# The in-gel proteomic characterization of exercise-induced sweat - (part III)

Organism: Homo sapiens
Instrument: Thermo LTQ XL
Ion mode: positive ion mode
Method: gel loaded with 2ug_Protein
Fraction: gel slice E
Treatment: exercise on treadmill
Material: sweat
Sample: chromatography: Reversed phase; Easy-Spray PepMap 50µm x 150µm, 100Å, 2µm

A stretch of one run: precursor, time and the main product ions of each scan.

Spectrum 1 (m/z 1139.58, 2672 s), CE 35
```text
452.34,3.0
469.32,1.9
508.21,1.3
543.24,1.4
580.50,1.7
597.35,2.0
653.35,1.8
675.44,2.2
676.43,2.4
692.71,1.6
693.61,3.4
710.51,100.0
720.39,1.9
800.41,3.2
807.41,1.4
808.40,2.0
818.47,1.8
825.56,5.2
922.54,4.5
939.56,1.6
965.46,1.4
1097.50,1.9
1104.66,6.0
1105.67,2.5
1109.78,7.8
1120.99,2.3
1121.80,16.4
1122.61,28.2
```

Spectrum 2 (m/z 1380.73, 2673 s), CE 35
```text
452.36,2.3
469.33,2.4
597.42,2.2
636.36,2.5
653.27,3.0
675.54,2.4
693.40,2.7
710.48,100.0
720.43,2.4
807.53,3.1
808.54,3.5
825.39,5.0
922.58,4.1
939.50,2.3
1052.59,3.1
1121.66,5.3
1139.71,4.3
1179.69,2.8
1196.65,16.3
1320.96,2.4
1332.81,4.2
1338.65,3.4
1344.94,9.3
1345.82,20.5
1346.84,2.6
1350.74,5.5
1362.77,54.0
1363.79,54.2
```

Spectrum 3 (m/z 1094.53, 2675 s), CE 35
```text
515.31,5.3
552.33,6.4
580.36,5.6
651.30,15.2
652.35,18.8
662.37,6.0
751.44,35.6
762.33,7.3
779.52,11.6
827.29,4.9
850.47,14.4
866.45,6.6
880.40,26.0
926.47,10.4
947.57,5.3
949.58,18.7
965.58,17.5
966.68,5.0
977.50,40.5
979.58,9.9
995.51,100.0
1048.63,11.1
1049.62,12.3
1050.61,5.9
1059.58,5.4
1066.51,69.3
1076.56,85.4
1077.65,30.4
```

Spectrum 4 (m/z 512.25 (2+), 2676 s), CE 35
```text
204.06,4.1
276.11,11.2
340.72,3.0
366.10,4.1
374.58,4.1
390.26,3.1
405.35,14.3
434.16,4.5
439.72,6.1
444.23,60.6
448.12,47.7
448.98,3.6
453.87,10.9
462.84,100.0
481.18,4.2
484.25,3.1
489.22,6.4
494.09,6.1
494.77,3.3
498.35,50.6
503.50,9.8
580.28,92.0
581.36,3.7
680.39,6.3
748.43,48.1
827.51,4.9
906.43,6.1
924.53,9.0
```

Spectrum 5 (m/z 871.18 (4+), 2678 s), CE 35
```text
360.28,4.7
544.37,62.5
545.01,14.3
594.06,5.6
728.52,15.6
729.64,3.6
756.93,6.8
760.16,5.1
766.30,28.6
789.85,3.5
799.25,95.3
843.55,7.6
853.24,5.5
918.91,4.0
971.68,29.2
990.67,5.5
1041.59,4.7
1055.75,29.2
1079.08,5.2
1087.64,90.9
1088.64,19.4
1090.29,3.0
1113.02,5.1
1133.83,8.2
1141.75,3.7
1148.77,51.3
1198.13,100.0
1198.75,70.4
```

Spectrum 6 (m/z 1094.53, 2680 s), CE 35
```text
444.25,4.7
580.32,7.0
651.35,18.1
652.39,16.6
723.52,5.9
751.41,33.0
762.44,4.8
779.50,9.2
827.57,7.7
850.61,11.3
866.40,7.1
880.55,25.4
908.49,4.7
926.57,12.9
949.46,22.3
965.50,14.4
966.48,7.5
977.46,37.9
979.64,10.0
995.44,100.0
1023.49,5.5
1048.59,10.7
1049.51,10.9
1050.57,5.6
1059.65,5.0
1066.55,70.0
1076.56,81.2
1077.56,28.2
```

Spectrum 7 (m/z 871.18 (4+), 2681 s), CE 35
```text
544.44,80.2
594.02,5.2
728.54,16.2
756.94,6.3
760.15,5.6
766.24,34.4
799.31,97.2
831.69,6.3
843.54,10.4
853.53,5.5
919.02,3.0
953.59,3.3
971.71,30.5
990.58,4.4
998.90,3.5
1041.42,3.7
1055.83,33.5
1079.07,6.9
1087.62,95.7
1088.65,20.1
1090.10,4.9
1112.73,5.4
1133.62,5.4
1141.80,4.0
1148.61,38.6
1149.21,23.4
1198.04,100.0
1198.77,85.4
```

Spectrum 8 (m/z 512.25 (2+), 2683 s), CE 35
```text
204.13,5.6
276.18,8.7
366.16,5.6
374.67,3.3
405.27,14.7
434.12,4.3
439.75,6.7
444.20,66.0
448.18,50.6
453.75,12.6
454.83,4.1
462.77,100.0
463.45,4.6
481.34,3.4
484.25,3.4
489.20,6.7
489.97,3.4
494.25,6.9
498.36,47.2
503.43,9.9
580.29,91.3
581.40,3.5
680.34,6.5
748.45,47.4
809.45,4.9
827.45,6.6
906.48,6.0
924.55,9.3
```

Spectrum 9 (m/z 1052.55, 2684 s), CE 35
```text
343.22,1.8
411.36,1.3
452.40,3.2
469.36,2.1
519.50,1.1
580.53,1.3
584.28,1.4
597.40,1.9
600.92,1.2
675.46,1.7
676.48,1.9
693.41,2.8
710.48,100.0
713.47,1.1
714.38,1.2
731.46,1.7
808.47,2.2
825.43,6.5
922.67,2.4
1000.58,1.4
1017.67,3.3
1018.70,2.1
1033.89,1.4
1034.87,8.2
1035.70,25.0
```

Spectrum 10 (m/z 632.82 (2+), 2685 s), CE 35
```text
268.94,20.6
324.95,27.3
500.04,23.2
503.99,41.4
505.32,64.2
519.13,40.4
536.48,25.4
538.69,24.6
559.52,29.7
564.66,21.5
568.94,39.2
574.66,43.5
575.40,21.4
583.58,100.0
584.22,21.1
586.28,23.1
588.28,44.8
604.32,25.8
609.84,20.0
611.18,25.3
614.41,86.9
615.43,80.6
618.94,66.3
623.41,32.7
624.48,31.2
821.45,23.0
843.44,24.9
1069.58,24.4
```

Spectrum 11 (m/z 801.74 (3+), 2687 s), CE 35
```text
322.22,3.8
469.28,21.1
547.93,11.7
580.32,4.4
597.43,11.3
604.45,6.6
632.84,6.3
676.35,4.1
710.30,3.7
724.01,17.1
732.96,5.8
790.00,6.5
825.49,3.9
895.29,7.5
904.19,20.5
939.54,15.2
959.26,7.8
968.17,43.1
1032.90,4.6
1041.55,15.3
1042.19,8.0
1094.52,3.6
1106.08,5.9
1106.76,9.8
1115.29,100.0
1139.72,3.8
1178.71,3.4
1196.71,7.3
```

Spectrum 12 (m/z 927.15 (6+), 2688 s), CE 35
```text
758.49,45.4
762.24,27.0
780.02,37.9
854.03,24.1
858.59,60.1
882.20,39.0
896.80,30.7
900.35,57.5
903.96,98.8
911.05,43.9
957.63,45.2
968.64,64.5
972.78,33.8
992.35,24.7
1001.14,25.4
1008.86,38.1
1034.08,22.4
1129.43,34.4
1130.06,33.1
1138.46,56.8
1144.37,67.8
1157.78,44.2
1175.03,22.9
1179.51,37.6
1181.88,50.7
1196.85,36.8
1201.28,100.0
1296.66,33.7
```

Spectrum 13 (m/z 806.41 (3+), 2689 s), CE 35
```text
322.30,5.2
469.26,17.7
554.92,14.1
594.35,5.2
597.34,11.8
611.53,7.6
639.87,4.7
674.34,2.3
683.50,3.8
710.56,2.4
730.92,13.7
739.86,4.3
794.75,5.3
825.45,3.0
902.27,5.4
911.16,19.4
939.49,15.4
966.30,4.8
975.15,40.3
1039.53,3.5
1048.72,24.8
1052.68,3.3
1113.33,14.7
1122.28,100.0
1139.69,3.8
1178.62,4.4
1196.63,6.8
1221.57,2.4
```

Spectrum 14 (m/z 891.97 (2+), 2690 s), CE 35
```text
355.21,4.2
426.20,2.0
454.23,5.1
484.17,1.4
537.26,1.7
561.08,1.5
565.19,2.1
579.23,8.3
580.35,1.5
583.27,4.9
597.35,5.5
668.40,1.8
677.81,1.6
678.41,10.9
694.33,1.7
696.38,35.3
697.42,6.0
728.56,5.6
770.57,1.7
771.23,65.0
779.37,2.2
843.56,1.5
1055.35,1.8
1087.60,100.0
1088.67,30.8
1186.65,17.6
1187.71,6.2
1372.67,2.8
```

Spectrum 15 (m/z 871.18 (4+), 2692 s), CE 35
```text
544.48,82.0
545.46,3.2
593.89,5.1
728.52,15.0
729.62,3.6
756.92,7.9
760.40,5.0
766.29,35.8
799.30,96.9
831.68,4.8
843.55,8.8
853.45,15.4
971.65,35.7
990.54,5.5
1041.49,4.8
1055.50,19.0
1056.18,11.0
1079.24,3.5
1087.01,5.8
1087.70,93.4
1088.73,24.5
1112.86,5.5
1133.54,5.2
1134.19,5.2
1141.80,4.7
1148.89,75.8
1198.02,100.0
1198.72,85.7
```

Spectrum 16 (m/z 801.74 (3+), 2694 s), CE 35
```text
322.20,6.9
469.31,30.1
547.97,20.6
580.23,8.0
597.48,15.6
604.33,10.3
632.92,9.0
676.50,4.9
724.00,25.5
733.17,6.7
790.09,11.6
825.49,5.9
895.25,9.1
903.98,22.6
904.74,7.4
939.52,24.7
940.54,5.3
959.01,5.0
959.73,5.5
968.21,57.1
1032.80,7.5
1041.78,33.5
1094.67,5.1
1106.32,23.9
1115.04,100.0
1115.70,51.4
1178.60,5.7
1196.68,9.4
```

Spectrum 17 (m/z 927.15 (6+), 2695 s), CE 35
```text
758.48,47.4
761.99,21.3
771.01,23.2
779.99,21.6
854.06,32.9
858.52,67.5
882.11,31.5
896.99,21.9
900.16,63.1
903.87,91.4
911.39,21.0
957.49,41.2
964.00,21.2
968.44,44.6
972.80,34.1
991.04,34.9
996.66,32.1
1008.82,40.0
1110.75,40.2
1129.61,62.0
1138.40,57.7
1144.24,59.7
1157.62,43.8
1179.49,43.0
1182.15,38.4
1196.68,43.5
1201.22,100.0
1296.69,29.7
```

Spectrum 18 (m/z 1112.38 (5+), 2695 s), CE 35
```text
758.42,23.9
845.59,23.1
932.60,34.4
951.97,27.3
953.06,26.8
958.82,56.1
959.47,33.1
1045.74,34.6
1049.67,26.5
1053.15,73.6
1171.51,50.0
1196.04,56.4
1196.94,36.8
1201.82,50.1
1220.45,26.6
1224.61,62.5
1225.31,100.0
1253.17,48.0
1259.12,21.2
1266.04,26.0
1281.55,34.0
1282.22,30.2
1288.82,22.5
1296.84,21.8
1334.96,29.5
1343.91,58.7
1437.65,52.0
1438.56,35.0
```

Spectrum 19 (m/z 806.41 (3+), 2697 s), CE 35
```text
322.25,6.2
469.32,18.4
554.92,9.2
594.50,3.9
597.40,10.0
611.54,7.5
638.45,3.3
639.84,5.8
683.38,4.5
730.98,18.4
739.98,7.5
788.26,4.4
789.28,4.3
795.00,3.5
902.25,6.6
911.18,17.8
939.58,15.8
966.34,7.4
975.12,40.6
1048.59,25.1
1049.34,3.5
1052.57,3.2
1108.52,4.0
1113.38,9.9
1121.64,10.1
1122.27,100.0
1178.67,3.9
1196.76,6.1
```

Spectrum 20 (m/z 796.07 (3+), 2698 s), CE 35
```text
469.38,46.0
547.82,100.0
548.44,42.6
580.25,66.4
597.42,26.8
604.49,31.0
632.95,22.1
646.62,24.8
710.46,27.6
723.92,36.9
748.39,51.7
895.65,83.8
903.85,38.9
904.68,31.8
922.57,34.7
959.74,54.7
968.78,38.0
1023.79,20.6
1032.94,33.0
1075.48,24.4
1094.56,29.1
1095.57,25.6
1106.10,18.3
1106.77,57.7
1178.64,80.8
1179.61,78.1
1291.77,21.0
1292.78,17.2
```

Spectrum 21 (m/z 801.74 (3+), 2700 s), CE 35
```text
322.26,5.0
469.34,21.6
547.72,12.0
580.35,3.9
597.35,10.4
604.46,7.1
632.90,5.8
676.49,4.7
724.09,16.8
733.13,7.3
790.13,7.9
825.46,3.6
895.76,5.2
904.15,19.1
939.58,16.1
940.67,3.2
959.34,8.0
968.21,39.9
1033.19,3.7
1041.78,23.3
1094.62,3.7
1106.44,14.6
1114.71,3.5
1115.33,100.0
1139.66,3.2
1178.70,3.6
1179.77,2.8
1196.66,7.0
```

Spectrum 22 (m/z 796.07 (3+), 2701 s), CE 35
```text
469.34,33.6
512.48,13.7
548.03,100.0
580.25,53.6
581.36,13.0
597.37,22.7
604.50,23.0
632.96,17.8
710.57,19.3
724.13,33.8
748.44,31.8
895.45,35.3
896.36,16.8
904.27,38.8
922.51,24.5
959.04,15.3
959.79,40.4
968.49,23.8
1033.36,18.6
1075.43,23.2
1076.21,15.9
1094.55,25.1
1106.44,52.8
1178.75,51.6
1179.71,62.1
1180.76,15.5
1291.76,16.0
1292.79,17.6
```

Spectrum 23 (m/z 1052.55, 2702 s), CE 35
```text
343.10,1.4
389.17,1.0
452.23,2.9
469.11,1.6
580.33,1.5
584.23,1.6
597.38,1.9
601.30,1.3
675.45,2.2
676.50,1.5
692.71,1.5
693.63,2.0
710.49,100.0
731.48,1.6
808.43,2.0
825.46,6.6
905.55,1.0
922.52,3.2
1000.59,1.1
1017.60,2.8
1018.68,2.3
1033.95,1.7
1034.83,7.1
1035.61,26.1
```

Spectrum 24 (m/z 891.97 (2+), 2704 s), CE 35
```text
355.35,2.7
426.43,1.4
454.25,4.3
537.32,1.4
551.28,1.2
561.38,1.5
565.32,1.3
579.21,6.8
583.38,4.1
597.40,5.2
668.43,1.9
678.27,10.0
686.85,1.1
694.41,3.0
695.89,4.9
696.53,25.3
728.53,5.5
771.01,47.7
771.66,2.4
779.65,1.5
813.36,1.3
843.40,1.6
873.34,1.6
1055.40,2.0
1087.64,100.0
1088.55,3.3
1186.67,20.0
1372.69,3.3
```

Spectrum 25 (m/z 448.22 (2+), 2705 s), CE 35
```text
288.19,3.2
316.21,3.2
339.07,2.9
341.16,2.6
374.67,20.9
388.73,1.2
389.66,1.9
398.81,21.0
425.37,1.7
430.08,3.3
430.99,1.2
434.14,16.6
439.17,1.9
580.35,13.2
748.38,100.0
778.45,1.5
796.42,5.6
```

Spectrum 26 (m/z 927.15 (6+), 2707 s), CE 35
```text
758.48,28.8
780.25,45.2
853.96,25.4
858.45,50.9
882.18,24.1
900.68,42.0
903.84,100.0
904.55,42.1
911.30,27.4
912.61,36.8
915.34,21.4
939.99,21.9
957.52,37.0
968.41,60.6
972.77,51.3
990.62,29.9
996.67,34.2
1008.92,24.6
1110.51,34.3
1129.55,66.3
1130.32,30.5
1138.46,45.7
1144.54,35.1
1158.08,42.8
1181.94,30.7
1196.60,23.8
1201.21,85.9
1296.78,28.1
```

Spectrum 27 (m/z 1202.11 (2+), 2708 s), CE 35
```text
481.32,9.7
552.27,7.8
580.24,30.1
710.45,32.5
711.51,7.9
825.52,7.3
895.54,7.3
939.55,9.4
1023.54,9.5
1052.56,7.6
1094.55,12.6
1139.76,10.3
1179.75,8.3
1184.61,10.5
1264.67,7.3
1309.71,15.1
1380.72,16.1
1381.78,10.1
1508.86,10.6
1655.99,9.1
1693.80,17.8
1694.77,11.0
1807.02,14.4
1808.03,8.0
1823.98,100.0
1825.01,81.3
1923.05,19.3
1924.08,14.3
```

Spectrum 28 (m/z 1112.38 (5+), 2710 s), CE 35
```text
932.52,30.6
951.91,23.3
953.09,31.3
958.68,47.3
959.48,38.0
1045.65,28.6
1053.07,63.1
1171.08,46.7
1171.82,27.9
1196.01,47.6
1196.95,21.6
1201.55,49.3
1202.52,24.0
1220.64,37.2
1224.77,100.0
1225.44,52.1
1251.07,20.8
1253.44,44.9
1259.00,22.4
1265.95,22.8
1281.72,59.1
1325.67,22.3
1332.05,21.6
1334.57,34.3
1343.27,27.6
1343.97,36.3
1437.60,48.4
1438.58,31.8
```

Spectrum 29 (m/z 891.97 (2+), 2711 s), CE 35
```text
355.21,2.8
426.22,2.0
454.18,4.7
484.31,1.1
537.30,1.3
561.20,1.5
565.19,1.6
579.19,6.8
583.40,4.3
597.36,4.5
668.54,1.7
677.86,1.0
678.50,8.5
686.33,1.3
694.36,1.8
696.30,29.9
728.63,4.5
771.01,46.7
772.16,1.1
778.72,1.3
843.54,1.0
873.20,1.5
874.28,1.4
1055.57,1.2
1087.58,100.0
1088.60,1.4
1186.67,16.7
1372.79,2.7
```

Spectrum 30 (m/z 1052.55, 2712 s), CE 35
```text
343.18,1.6
411.22,1.1
452.31,2.5
469.37,1.9
580.38,1.9
584.31,1.9
597.27,1.3
601.36,1.2
675.38,2.0
676.51,2.8
686.45,1.1
693.51,2.9
696.30,1.2
710.52,100.0
731.45,1.1
808.50,1.9
825.51,6.6
878.41,1.1
922.60,2.2
992.40,1.1
1000.69,1.4
1008.70,1.2
1010.60,1.3
1017.18,2.2
1017.79,1.5
1018.66,1.9
1034.69,8.0
1035.63,26.7
```

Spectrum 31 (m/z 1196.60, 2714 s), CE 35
```text
452.27,3.9
469.30,3.0
519.40,1.4
580.37,1.8
597.45,3.1
675.50,2.1
676.52,2.7
692.44,2.0
693.47,3.8
710.47,100.0
807.59,2.1
808.52,2.7
825.53,4.4
840.39,1.5
857.49,1.8
922.46,3.4
1004.48,1.5
1052.70,3.9
1121.62,2.4
1131.67,4.2
1148.66,3.1
1154.70,1.9
1160.86,4.6
1161.73,7.9
1162.72,2.8
1166.65,4.3
1178.71,47.4
1179.68,50.0
```

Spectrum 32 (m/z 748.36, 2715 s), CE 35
```text
237.17,3.5
306.19,4.0
348.27,3.9
405.15,7.1
463.24,5.9
481.35,9.2
504.32,6.0
520.26,4.6
532.34,6.1
534.31,26.1
535.34,3.5
552.24,5.3
562.39,8.5
580.29,49.5
603.33,53.5
606.35,3.9
613.31,3.9
619.46,6.3
631.40,100.0
633.46,6.0
649.32,50.4
685.46,4.6
686.14,6.9
702.38,33.3
703.36,3.9
712.33,4.9
720.48,47.6
730.34,68.0
```

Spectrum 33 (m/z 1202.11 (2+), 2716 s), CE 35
```text
481.29,11.1
552.30,7.4
580.30,29.8
710.51,31.1
711.49,6.8
939.58,10.7
1023.57,10.7
1094.61,11.1
1139.65,11.7
1179.79,9.2
1184.83,14.3
1264.61,7.1
1309.71,13.5
1310.75,7.8
1380.79,17.9
1381.77,8.4
1491.98,7.3
1508.87,10.4
1655.84,7.8
1656.81,6.9
1693.89,16.0
1694.88,10.1
1806.99,12.2
1823.99,100.0
1825.03,75.5
1923.08,19.7
1924.15,14.2
1935.01,7.2
```

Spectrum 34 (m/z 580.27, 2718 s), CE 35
```text
209.23,3.7
220.06,3.3
237.08,25.1
334.16,4.9
336.24,12.2
344.27,1.8
348.19,10.1
352.22,10.9
366.14,4.6
423.32,2.1
435.28,5.4
436.25,2.4
443.22,2.0
451.23,13.1
453.39,2.0
463.19,29.3
465.29,2.7
481.30,52.0
493.33,5.9
508.78,1.7
509.45,3.8
534.30,18.5
535.29,9.6
544.32,2.5
545.32,2.4
552.29,100.0
562.27,46.9
563.37,4.3
```

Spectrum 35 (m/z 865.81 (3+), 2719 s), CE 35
```text
457.33,52.1
458.37,5.5
556.28,15.0
627.51,5.5
716.16,6.8
741.28,26.0
751.57,5.5
813.81,6.6
822.14,19.9
840.50,42.1
841.74,7.2
847.17,9.2
848.46,8.5
851.30,5.8
928.01,26.9
953.52,15.9
984.86,8.2
1013.64,8.5
1020.81,37.0
1052.53,14.2
1061.33,21.4
1070.05,100.0
1070.68,56.2
1142.81,6.6
1151.91,42.4
1183.74,6.6
1216.44,8.9
1225.34,24.4
```

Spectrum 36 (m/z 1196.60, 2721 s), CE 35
```text
452.30,3.1
469.28,3.0
580.34,2.1
597.37,3.4
675.49,2.2
676.45,2.8
692.50,1.8
693.50,4.8
710.52,100.0
720.54,1.9
807.47,1.7
808.48,2.6
825.51,3.8
857.45,2.1
922.51,3.8
939.62,1.7
1004.56,1.8
1052.63,3.4
1121.62,2.9
1131.67,3.6
1148.68,3.2
1160.69,4.5
1161.73,9.4
1162.68,3.0
1166.77,4.5
1178.19,5.0
1178.79,48.9
1179.71,48.8
```

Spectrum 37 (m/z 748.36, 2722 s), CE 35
```text
237.14,4.0
348.29,3.6
405.33,8.7
463.36,8.0
481.33,11.8
504.30,10.8
516.25,4.3
520.24,5.2
532.16,5.8
534.28,28.3
535.23,3.9
552.29,6.8
562.23,7.1
580.35,62.3
603.29,53.0
613.23,3.9
619.50,7.5
631.32,100.0
633.30,6.3
649.47,49.8
677.55,3.8
685.69,7.6
702.42,47.7
703.52,3.9
719.80,5.0
720.55,51.5
730.39,75.9
731.54,4.0
```

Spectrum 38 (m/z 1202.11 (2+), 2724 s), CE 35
```text
481.25,10.2
552.32,7.8
580.29,29.3
710.48,36.5
711.47,6.2
895.58,6.4
939.53,11.3
1023.52,8.0
1094.55,11.4
1139.69,8.5
1179.66,9.4
1185.00,10.3
1264.63,7.5
1309.77,14.6
1310.79,5.7
1380.80,17.4
1381.88,8.1
1492.00,5.7
1508.81,11.5
1655.88,10.9
1693.83,19.3
1694.83,10.8
1807.09,11.3
1808.09,6.3
1824.06,100.0
1825.04,72.2
1923.19,15.9
1924.14,12.0
```

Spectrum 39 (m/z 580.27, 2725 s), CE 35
```text
209.16,3.6
220.11,2.9
237.17,25.3
255.12,1.6
334.22,4.7
335.31,1.9
336.25,10.9
344.16,1.6
348.18,9.1
352.15,10.4
366.20,4.5
435.22,5.4
436.28,2.1
443.35,1.7
451.26,11.7
453.33,1.5
463.16,30.7
465.24,4.1
481.28,53.2
493.31,6.2
509.25,4.2
534.29,21.5
535.31,9.5
544.29,1.7
545.28,2.8
552.28,100.0
562.28,45.6
563.33,5.0
```

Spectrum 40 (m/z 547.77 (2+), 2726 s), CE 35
```text
237.03,2.9
376.29,2.7
440.87,17.0
444.24,3.1
448.24,2.7
474.27,3.9
475.26,8.4
489.31,15.5
490.41,2.1
498.34,100.0
512.29,4.7
515.29,5.4
524.95,6.5
533.78,45.1
538.96,8.4
580.29,7.3
652.26,4.0
748.42,6.5
751.44,3.7
783.43,2.2
840.43,3.1
880.59,4.5
895.38,2.1
898.48,2.4
926.57,3.2
947.50,3.6
977.58,5.7
995.49,6.9
```

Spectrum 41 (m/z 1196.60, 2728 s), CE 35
```text
452.29,3.5
469.29,2.8
519.30,1.4
580.37,2.2
597.49,3.0
675.66,2.4
676.49,2.0
692.58,2.0
693.46,4.6
710.48,100.0
807.59,1.7
808.58,2.0
825.50,4.0
857.47,1.9
875.50,1.5
922.57,3.7
939.58,1.8
1004.52,1.6
1052.83,2.7
1121.67,3.2
1131.67,4.0
1148.69,3.0
1160.65,4.2
1161.67,9.0
1162.61,2.7
1166.87,4.0
1178.67,48.2
1179.64,46.0
```

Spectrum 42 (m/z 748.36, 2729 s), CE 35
```text
237.09,3.9
306.23,4.3
348.09,4.6
405.28,8.2
463.21,5.0
481.27,9.5
504.42,6.2
520.45,5.1
532.16,6.5
534.21,27.4
535.28,3.7
552.20,5.7
562.24,7.6
580.26,52.3
603.36,56.4
606.42,3.8
619.39,5.5
631.45,100.0
633.41,7.0
649.40,44.8
685.39,5.5
686.13,5.4
702.41,38.5
703.46,5.5
712.37,5.2
720.37,49.0
730.39,70.4
731.35,3.9
```

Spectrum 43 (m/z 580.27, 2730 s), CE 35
```text
209.12,4.1
220.06,2.4
237.16,25.2
334.14,5.4
336.21,12.0
344.29,1.6
348.35,9.0
352.35,9.7
366.14,3.9
415.30,1.5
423.19,1.9
435.22,5.5
436.18,2.3
443.25,2.4
451.27,13.4
453.20,2.0
463.20,30.6
465.34,3.5
481.22,54.0
493.20,5.6
509.15,6.3
534.24,19.7
535.22,10.8
544.26,2.1
545.38,2.1
552.35,100.0
562.25,45.5
563.23,4.8
```

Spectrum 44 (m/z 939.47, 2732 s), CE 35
```text
343.19,1.3
452.45,1.9
469.31,1.3
618.29,1.7
676.47,1.1
692.45,1.1
693.54,2.6
710.49,100.0
860.44,1.3
904.65,1.0
905.63,1.2
921.77,6.2
922.58,31.0
```

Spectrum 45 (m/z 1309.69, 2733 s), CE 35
```text
452.30,2.6
469.30,2.3
565.36,2.8
582.23,3.3
597.30,3.2
675.74,2.9
693.45,3.1
710.50,100.0
720.33,2.4
806.63,2.8
808.58,2.6
823.45,2.3
825.50,4.9
922.55,3.2
953.44,2.5
970.65,2.8
1052.56,2.1
1121.67,5.9
1139.59,14.3
1249.64,2.7
1261.72,4.2
1267.52,2.1
1273.88,8.5
1274.81,6.1
1275.67,2.7
1279.83,4.2
1291.73,48.0
1292.74,45.8
```

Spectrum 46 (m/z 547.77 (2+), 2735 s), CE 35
```text
237.15,2.9
376.29,3.0
440.78,16.7
444.27,3.7
448.26,2.9
474.23,3.9
475.19,8.9
481.25,3.2
489.37,15.8
498.34,100.0
498.95,3.7
512.24,5.4
515.38,4.1
524.95,5.9
533.88,48.6
538.93,8.3
580.29,7.9
652.43,4.4
748.36,7.2
751.43,4.2
783.49,2.5
840.40,3.2
880.48,3.8
898.39,3.1
926.42,2.6
947.46,3.6
977.46,6.0
995.50,7.5
```

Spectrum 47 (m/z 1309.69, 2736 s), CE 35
```text
452.29,2.4
469.35,2.0
519.41,1.9
565.43,1.8
582.20,2.2
597.39,2.5
675.44,2.1
676.42,2.5
692.57,2.1
693.43,2.9
710.50,100.0
806.52,2.7
807.59,2.7
808.58,2.6
825.44,5.0
922.47,4.0
970.46,2.2
1052.60,3.6
1121.68,4.7
1139.60,12.0
1249.70,3.1
1261.79,3.9
1273.68,6.2
1274.68,8.2
1275.67,3.8
1279.80,5.2
1291.69,47.4
1292.68,46.5
```

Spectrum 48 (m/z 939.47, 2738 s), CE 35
```text
343.13,1.6
452.19,2.3
469.20,1.3
618.49,1.1
675.52,1.8
692.66,1.1
693.54,2.0
710.48,100.0
808.61,1.2
825.37,1.1
905.54,1.7
922.42,35.1
```

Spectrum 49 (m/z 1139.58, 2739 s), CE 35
```text
412.18,1.6
452.30,2.6
469.34,1.8
580.38,2.2
597.41,2.0
675.50,1.6
676.51,1.6
693.56,2.9
710.43,100.0
800.31,2.6
801.50,1.5
807.50,1.9
808.55,1.6
818.46,1.8
825.52,4.6
922.55,4.1
939.70,2.2
953.48,1.5
959.24,2.3
1063.69,1.5
1075.97,1.5
1097.62,1.6
1104.77,4.8
1105.64,3.7
1109.64,7.8
1120.64,2.2
1121.88,17.2
1122.72,30.5
```

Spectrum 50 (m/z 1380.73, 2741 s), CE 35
```text
580.37,2.2
618.25,2.3
636.37,2.8
653.41,2.2
693.50,3.2
710.45,100.0
720.41,2.2
807.41,2.5
808.59,2.9
825.65,6.4
894.44,2.5
922.70,3.8
1041.33,2.5
1052.66,3.3
1121.54,7.1
1139.61,4.5
1179.70,3.3
1196.62,17.0
1307.44,3.1
1320.67,2.3
1332.75,3.3
1338.77,2.5
1344.83,5.8
1345.80,20.0
1350.76,5.0
1362.03,4.6
1362.76,50.2
1363.79,49.7
```

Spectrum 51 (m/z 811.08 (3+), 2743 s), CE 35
```text
322.27,5.6
469.47,26.7
561.85,14.4
597.31,21.6
608.38,5.0
618.24,8.8
646.96,9.4
690.48,5.6
710.53,4.8
738.05,24.3
747.04,8.8
798.53,4.6
799.34,5.2
909.06,6.0
917.93,21.8
939.61,20.7
973.24,10.1
982.23,51.8
1046.81,6.0
1055.72,29.7
1096.91,15.3
1120.42,14.6
1122.62,5.3
1129.03,100.0
1129.70,40.9
1139.60,5.7
1178.70,7.7
1196.74,9.0
```
